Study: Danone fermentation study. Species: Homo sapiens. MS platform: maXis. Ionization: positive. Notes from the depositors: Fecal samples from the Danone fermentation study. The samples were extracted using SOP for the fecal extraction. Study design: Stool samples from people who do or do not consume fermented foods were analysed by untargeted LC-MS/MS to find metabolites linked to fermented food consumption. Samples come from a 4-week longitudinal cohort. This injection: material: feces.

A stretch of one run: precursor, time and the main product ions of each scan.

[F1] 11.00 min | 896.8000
1) 158.960=12
2) 216.920=34
3) 218.919=12
4) 226.952=100
5) 227.965=9
6) 252.872=9
7) 284.957=11
8) 352.888=11
9) 352.910=10
10) 362.926=38
11) 430.921=18
12) 472.898=9
13) 483.020=9
14) 488.875=12
15) 490.859=11
16) 554.970=10
17) 624.866=9
18) 634.890=10
19) 692.825=14
20) 739.178=10
21) 760.822=12
22) 893.784=11

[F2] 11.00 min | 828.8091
1) 90.977=10
2) 158.963=60
3) 216.926=13
4) 226.951=100
5) 232.979=10
6) 294.936=11
7) 352.899=24
8) 362.933=25
9) 404.915=14
10) 420.875=12
11) 430.916=20
12) 488.870=15
13) 498.897=10
14) 556.855=16
15) 558.845=9
16) 566.891=10
17) 590.939=11
18) 692.851=15
19) 774.399=9
20) 810.834=10
21) 813.082=12
22) 826.568=13

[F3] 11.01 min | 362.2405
1) 90.977=21
2) 91.050=1
3) 117.058=1
4) 158.923=1
5) 158.963=21
6) 163.074=1
7) 226.951=22
8) 227.957=1
9) 229.820=1
10) 268.230=1
11) 285.124=1
12) 313.078=1
13) 335.936=1
14) 344.225=1
15) 351.149=1
16) 357.196=1
17) 360.172=1
18) 360.248=1
19) 360.344=1
20) 362.240=100

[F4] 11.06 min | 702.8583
1) 80.951=3
2) 90.974=11
3) 158.964=29
4) 220.937=6
5) 226.910=4
6) 226.951=100
7) 227.956=6
8) 228.958=4
9) 288.921=5
10) 294.941=6
11) 296.862=8
12) 306.901=9
13) 321.863=4
14) 352.893=4
15) 362.927=17
16) 430.838=4
17) 430.912=47
18) 431.913=4
19) 432.847=5
20) 498.900=16
21) 566.895=15
22) 635.875=4

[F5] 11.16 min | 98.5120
1) 77.997=7
2) 84.951=4
3) 86.009=3
4) 87.004=100
5) 88.957=3
6) 90.947=20
7) 92.949=3
8) 96.008=81
9) 97.009=39

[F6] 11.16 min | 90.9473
1) 77.998=6
2) 79.000=15
3) 79.017=4
4) 87.004=100
5) 88.003=55
6) 88.044=3
7) 89.000=5
8) 90.946=6

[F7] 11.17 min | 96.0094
1) 77.931=4
2) 86.007=7
3) 87.004=85
4) 88.003=5
5) 96.008=100

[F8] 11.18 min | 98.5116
1) 77.999=7
2) 86.006=3
3) 87.003=100
4) 88.004=4
5) 90.948=13
6) 95.011=10
7) 95.979=2
8) 96.009=100
9) 97.007=13

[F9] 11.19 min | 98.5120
1) 77.998=8
2) 78.999=4
3) 82.997=3
4) 86.007=4
5) 87.004=100
6) 88.007=3
7) 88.951=4
8) 90.947=5
9) 93.007=3
10) 95.907=4
11) 96.009=63
12) 97.008=8

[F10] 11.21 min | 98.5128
1) 77.996=5
2) 86.006=5
3) 87.004=80
4) 87.090=4
5) 88.005=4
6) 90.004=4
7) 90.946=4
8) 92.919=6
9) 95.011=5
10) 95.970=2
11) 96.008=100
12) 96.084=5
13) 96.126=2
14) 97.008=16

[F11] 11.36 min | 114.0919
1) 90.947=100
2) 91.945=2
3) 99.005=3
4) 100.006=2
5) 100.942=17
6) 108.958=21
7) 111.013=2
8) 114.090=16

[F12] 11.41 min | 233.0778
1) 81.070=8
2) 105.034=15
3) 121.099=9
4) 131.958=8
5) 137.963=9
6) 158.116=7
7) 180.910=8
8) 182.908=11
9) 186.008=8
10) 188.923=18
11) 193.917=9
12) 194.990=9
13) 195.937=9
14) 204.950=9
15) 205.939=8
16) 208.999=6
17) 209.984=6
18) 211.883=7
19) 211.943=36
20) 213.062=8
21) 215.010=12
22) 233.075=100

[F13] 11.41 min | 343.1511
1) 105.034=50
2) 149.058=7
3) 149.120=8
4) 150.979=8
5) 161.128=7
6) 163.076=100
7) 164.076=7
8) 190.963=12
9) 220.882=9
10) 224.899=8
11) 246.877=6
12) 274.874=7
13) 278.849=8
14) 281.129=7
15) 297.932=9
16) 299.088=7
17) 300.874=7
18) 300.986=10
19) 314.274=8
20) 320.889=7
21) 322.867=6
22) 323.892=8

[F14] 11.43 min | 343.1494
1) 105.034=38
2) 134.069=5
3) 148.021=5
4) 149.057=6
5) 160.998=8
6) 162.979=6
7) 163.044=5
8) 163.075=100
9) 164.083=8
10) 190.823=7
11) 231.031=6
12) 250.928=7
13) 255.846=5
14) 264.874=5
15) 266.965=6
16) 283.848=6
17) 297.011=6
18) 304.866=7
19) 320.397=7
20) 326.029=9
21) 327.867=7
22) 332.876=7

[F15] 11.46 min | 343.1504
1) 105.030=8
2) 154.940=7
3) 163.042=7
4) 163.075=100
5) 164.079=17
6) 237.916=7
7) 239.003=4
8) 252.898=5
9) 255.066=5
10) 261.011=5
11) 293.022=6
12) 297.871=4
13) 299.369=6
14) 300.879=5
15) 301.884=4
16) 302.877=8
17) 305.350=6
18) 310.901=8
19) 318.890=13
20) 333.884=6
21) 336.823=5
22) 340.854=4

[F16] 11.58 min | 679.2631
1) 162.107=5
2) 267.159=8
3) 337.070=12
4) 337.103=62
5) 338.114=14
6) 365.135=100
7) 366.100=7
8) 366.132=17
9) 367.144=9
10) 434.838=8
11) 467.725=5
12) 515.720=5
13) 521.919=11
14) 534.083=5
15) 561.673=7
16) 564.218=6
17) 577.998=5
18) 608.651=8
19) 615.062=7
20) 620.154=16
21) 643.236=8
22) 654.911=6

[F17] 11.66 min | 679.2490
1) 82.026=8
2) 330.843=6
3) 333.234=7
4) 335.925=7
5) 337.104=54
6) 338.115=6
7) 365.138=100
8) 366.139=44
9) 391.750=7
10) 421.960=8
11) 439.903=8
12) 468.695=8
13) 485.715=7
14) 487.692=9
15) 494.805=8
16) 504.764=9
17) 535.037=6
18) 612.990=6
19) 623.704=7
20) 629.918=7
21) 647.493=6
22) 658.637=6

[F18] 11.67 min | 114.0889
1) 90.946=100
2) 91.984=7
3) 94.947=5
4) 100.944=12
5) 108.012=6
6) 108.957=52
7) 109.961=3
8) 114.088=27

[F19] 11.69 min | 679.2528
1) 166.028=10
2) 205.047=7
3) 210.855=6
4) 210.891=6
5) 337.057=11
6) 337.105=70
7) 338.101=12
8) 350.998=10
9) 365.132=100
10) 366.148=31
11) 367.131=7
12) 423.735=8
13) 530.219=9
14) 530.704=7
15) 534.613=7
16) 553.473=7
17) 578.278=8
18) 582.782=7
19) 595.275=8
20) 634.656=9
21) 676.722=8
22) 677.720=8

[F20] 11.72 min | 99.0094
1) 77.998=49
2) 87.004=86
3) 88.002=100
4) 88.070=34
5) 96.008=92
6) 99.012=76

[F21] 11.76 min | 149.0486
1) 105.033=100
2) 106.038=6
3) 114.985=9
4) 117.984=7
5) 121.028=7
6) 134.093=13
7) 135.105=35

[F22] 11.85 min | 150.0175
1) 95.029=21
2) 95.052=13
3) 105.033=100
4) 106.033=22
5) 121.102=22
6) 122.025=21
7) 126.972=17
8) 135.103=84
9) 146.998=18

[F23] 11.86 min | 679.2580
1) 80.950=5
2) 334.925=5
3) 337.070=8
4) 337.106=31
5) 338.102=6
6) 365.135=100
7) 366.138=11
8) 401.866=8
9) 415.857=5
10) 447.946=6
11) 474.290=4
12) 483.761=8
13) 506.708=7
14) 548.988=4
15) 561.732=6
16) 571.958=5
17) 591.303=5
18) 601.813=6
19) 613.114=7
20) 613.893=6
21) 646.924=6
22) 669.170=5

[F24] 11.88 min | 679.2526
1) 105.028=7
2) 224.074=7
3) 337.110=45
4) 338.109=17
5) 340.235=5
6) 344.814=5
7) 344.839=4
8) 363.299=8
9) 365.136=100
10) 366.140=33
11) 367.144=7
12) 491.378=5
13) 491.811=6
14) 499.748=4
15) 535.771=6
16) 555.819=10
17) 577.763=7
18) 584.578=7
19) 600.642=7
20) 604.322=7
21) 608.242=6
22) 624.965=5

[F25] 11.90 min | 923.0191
1) 175.990=4
2) 212.915=5
3) 227.921=4
4) 246.919=6
5) 247.932=13
6) 248.916=6
7) 249.931=5
8) 291.932=5
9) 299.925=8
10) 321.929=14
11) 411.935=5
12) 453.951=10
13) 545.959=7
14) 565.962=16
15) 566.957=5
16) 655.973=5
17) 657.978=7
18) 677.981=26
19) 678.974=6
20) 789.992=52
21) 790.985=6
22) 923.010=100

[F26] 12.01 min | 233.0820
1) 101.056=24
2) 105.031=100
3) 163.076=36
4) 179.007=24
5) 187.041=39
6) 188.926=32
7) 192.979=32
8) 197.017=21
9) 204.994=21
10) 208.972=28
11) 209.064=83
12) 209.945=29
13) 209.971=41
14) 210.933=32
15) 211.941=53
16) 212.043=37
17) 226.860=29

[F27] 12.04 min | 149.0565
1) 79.000=2
2) 95.029=1
3) 105.033=19
4) 120.080=1
5) 122.021=2
6) 126.961=1
7) 132.002=4
8) 135.106=2
9) 140.952=2
10) 149.059=100

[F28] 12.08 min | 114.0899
1) 90.097=13
2) 90.924=20
3) 90.946=100
4) 91.946=11
5) 97.085=22
6) 100.006=15
7) 100.939=30
8) 108.958=11
9) 109.961=11
10) 114.089=75

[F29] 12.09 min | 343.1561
1) 105.032=20
2) 106.037=11
3) 115.955=5
4) 163.074=100
5) 164.054=4
6) 164.078=15
7) 181.086=4
8) 239.039=4
9) 247.013=3
10) 252.895=4
11) 261.029=4
12) 282.972=3
13) 283.017=3
14) 341.266=4

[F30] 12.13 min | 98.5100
1) 87.005=100
2) 95.997=30
3) 96.009=42

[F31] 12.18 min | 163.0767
1) 105.032=25
2) 117.983=17
3) 125.054=7
4) 135.121=7
5) 139.047=10
6) 163.074=100

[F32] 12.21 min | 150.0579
1) 99.004=12
2) 105.033=100
3) 106.042=14
4) 123.972=18
5) 134.098=11
6) 135.098=36

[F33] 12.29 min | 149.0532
1) 84.961=10
2) 105.033=100
3) 106.036=12
4) 130.084=19
5) 135.103=12
6) 146.047=18

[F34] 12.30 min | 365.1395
1) 77.035=2
2) 83.077=4
3) 116.965=5
4) 252.893=3
5) 284.822=2
6) 287.946=3
7) 299.872=2
8) 302.899=2
9) 303.961=3
10) 315.845=3
11) 317.936=3
12) 319.157=5
13) 324.002=3
14) 342.677=3
15) 343.802=5
16) 362.293=2
17) 365.136=100

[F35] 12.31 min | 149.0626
1) 90.991=2
2) 105.032=11
3) 121.965=1
4) 127.051=2
5) 132.004=4
6) 135.048=2
7) 135.107=4
8) 136.865=2
9) 139.985=1
10) 149.059=100

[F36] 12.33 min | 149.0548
1) 86.019=13
2) 105.030=100
3) 117.949=17
4) 132.007=12
5) 135.104=65

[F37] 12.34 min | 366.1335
1) 154.930=89
2) 168.001=100
3) 245.043=59
4) 261.082=46
5) 263.880=76
6) 268.885=57
7) 306.890=70
8) 319.138=49
9) 325.729=65
10) 329.003=46
11) 337.164=43
12) 337.203=68
13) 337.853=57
14) 342.161=59
15) 344.961=54
16) 345.874=62
17) 354.006=57
18) 356.880=57

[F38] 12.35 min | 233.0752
1) 77.036=6
2) 105.028=6
3) 106.035=4
4) 126.130=7
5) 134.058=7
6) 204.920=4
7) 206.132=8
8) 207.940=6
9) 211.934=6
10) 215.024=5
11) 220.104=5
12) 233.078=100

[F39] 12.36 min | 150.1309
1) 77.039=6
2) 86.992=6
3) 104.011=6
4) 105.012=5
5) 105.034=39
6) 106.034=5
7) 119.020=7
8) 121.965=4
9) 122.023=4
10) 132.005=4
11) 135.104=16
12) 150.128=100

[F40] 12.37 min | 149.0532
1) 78.044=8
2) 105.033=100
3) 126.995=11
4) 132.013=14

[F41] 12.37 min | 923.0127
1) 245.931=6
2) 247.930=12
3) 248.917=8
4) 259.939=5
5) 299.927=7
6) 319.933=8
7) 321.918=12
8) 340.920=7
9) 341.935=9
10) 411.949=5
11) 429.960=5
12) 453.947=9
13) 545.963=6
14) 565.963=17
15) 566.967=6
16) 657.957=6
17) 677.976=49
18) 678.964=11
19) 789.995=56
20) 790.997=7
21) 808.006=10
22) 923.016=100

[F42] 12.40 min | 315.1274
1) 105.033=11
2) 149.059=100
3) 150.063=11

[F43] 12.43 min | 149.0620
1) 77.039=2
2) 84.959=1
3) 105.034=17
4) 107.050=1
5) 121.969=1
6) 135.105=3
7) 142.817=3
8) 146.046=2
9) 149.059=100

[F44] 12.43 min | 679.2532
1) 127.037=6
2) 137.988=4
3) 146.133=6
4) 236.910=5
5) 237.806=5
6) 337.107=53
7) 338.115=10
8) 339.111=6
9) 365.136=100
10) 366.136=12
11) 367.144=8
12) 416.854=5
13) 495.598=4
14) 507.848=6
15) 523.814=4
16) 526.831=4
17) 580.329=4
18) 583.138=5
19) 603.327=5
20) 608.703=5
21) 630.380=5
22) 638.758=5

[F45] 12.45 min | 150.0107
1) 103.997=6
2) 104.011=8
3) 105.034=100
4) 106.036=11
5) 111.952=8
6) 121.090=8
7) 122.016=9
8) 127.032=9
9) 128.021=10
10) 132.002=16
11) 135.103=48
12) 150.014=47

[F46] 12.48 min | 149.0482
1) 105.033=100
2) 106.053=22
3) 120.071=15
4) 129.956=19
5) 130.010=17
6) 132.009=12
7) 135.106=26

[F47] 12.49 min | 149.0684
1) 105.033=100
2) 122.019=12
3) 135.100=47
4) 137.038=25

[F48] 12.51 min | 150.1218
1) 100.021=34
2) 105.034=100
3) 106.047=32
4) 122.015=53
5) 125.995=51
6) 131.972=30
7) 134.072=45
8) 135.109=49
9) 145.010=38
10) 146.028=36

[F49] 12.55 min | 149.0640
1) 105.011=6
2) 105.031=100
3) 121.967=8
4) 124.978=9
5) 125.035=9
6) 127.113=5
7) 131.020=10
8) 134.087=5
9) 135.107=9
10) 139.004=9

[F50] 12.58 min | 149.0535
1) 99.001=12
2) 101.977=9
3) 104.946=12
4) 105.034=100
5) 125.047=15
6) 126.018=15
7) 131.962=9
8) 135.102=17
9) 136.997=14
10) 146.903=18

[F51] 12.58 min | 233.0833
1) 117.997=67
2) 150.938=61
3) 153.955=42
4) 161.130=40
5) 179.110=70
6) 184.911=56
7) 190.958=58
8) 191.954=65
9) 192.976=100
10) 207.973=42
11) 209.045=77
12) 211.940=51
13) 215.025=47
14) 227.056=40

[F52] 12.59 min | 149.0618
1) 84.956=2
2) 87.028=2
3) 88.012=1
4) 95.055=3
5) 105.012=1
6) 105.033=11
7) 118.968=1
8) 128.017=2
9) 129.998=2
10) 130.966=1
11) 131.974=2
12) 144.017=1
13) 149.060=100

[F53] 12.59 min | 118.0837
1) 74.953=14
2) 85.946=6
3) 95.946=6
4) 97.989=6
5) 101.053=10
6) 118.085=100

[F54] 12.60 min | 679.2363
1) 158.964=7
2) 286.905=5
3) 294.854=6
4) 332.916=10
5) 336.943=6
6) 337.104=70
7) 365.138=100
8) 366.105=8
9) 366.139=22
10) 387.050=5
11) 387.815=5
12) 392.205=7
13) 399.098=7
14) 409.081=8
15) 414.366=5
16) 450.303=5
17) 452.306=6
18) 488.811=7
19) 508.897=5
20) 544.800=5
21) 566.103=5
22) 619.372=7

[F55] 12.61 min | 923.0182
1) 173.991=5
2) 229.920=10
3) 247.932=24
4) 250.917=6
5) 256.964=4
6) 259.931=4
7) 321.925=13
8) 339.941=6
9) 341.918=4
10) 453.948=10
11) 454.954=4
12) 543.960=4
13) 545.952=8
14) 563.963=6
15) 565.965=19
16) 675.972=5
17) 677.976=54
18) 678.969=7
19) 789.987=40
20) 790.993=7
21) 807.976=5
22) 923.011=100

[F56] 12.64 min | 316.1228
1) 105.035=13
2) 149.059=100
3) 150.062=14

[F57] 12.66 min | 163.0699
1) 99.076=5
2) 105.033=57
3) 117.948=5
4) 117.977=12
5) 140.030=5
6) 143.004=5
7) 163.073=100

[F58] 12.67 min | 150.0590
1) 85.028=14
2) 105.031=100
3) 106.036=12
4) 109.097=15
5) 117.957=15
6) 122.019=20
7) 124.995=18
8) 126.997=20
9) 132.100=22
10) 133.013=23
11) 135.104=44
12) 135.139=23
13) 140.014=14
14) 140.948=21
15) 148.069=13

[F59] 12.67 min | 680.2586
1) 83.023=4
2) 146.127=6
3) 288.776=4
4) 337.066=3
5) 337.105=70
6) 359.760=5
7) 365.137=100
8) 366.136=19
9) 375.933=5
10) 400.925=4
11) 408.945=4
12) 421.074=4
13) 424.889=4
14) 496.757=3
15) 509.593=4
16) 538.841=4
17) 546.838=4
18) 550.804=4
19) 565.498=3
20) 568.925=6
21) 654.120=5
22) 661.074=4

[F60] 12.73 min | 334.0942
1) 105.022=4
2) 105.037=3
3) 106.036=4
4) 123.082=2
5) 149.000=3
6) 149.059=100
7) 150.065=19
8) 151.066=3
9) 156.140=3
10) 183.212=2
11) 197.010=3
12) 228.927=2
13) 250.885=3
14) 282.019=3
15) 292.857=4
16) 294.214=3
17) 295.914=3
18) 319.920=4
19) 334.095=5
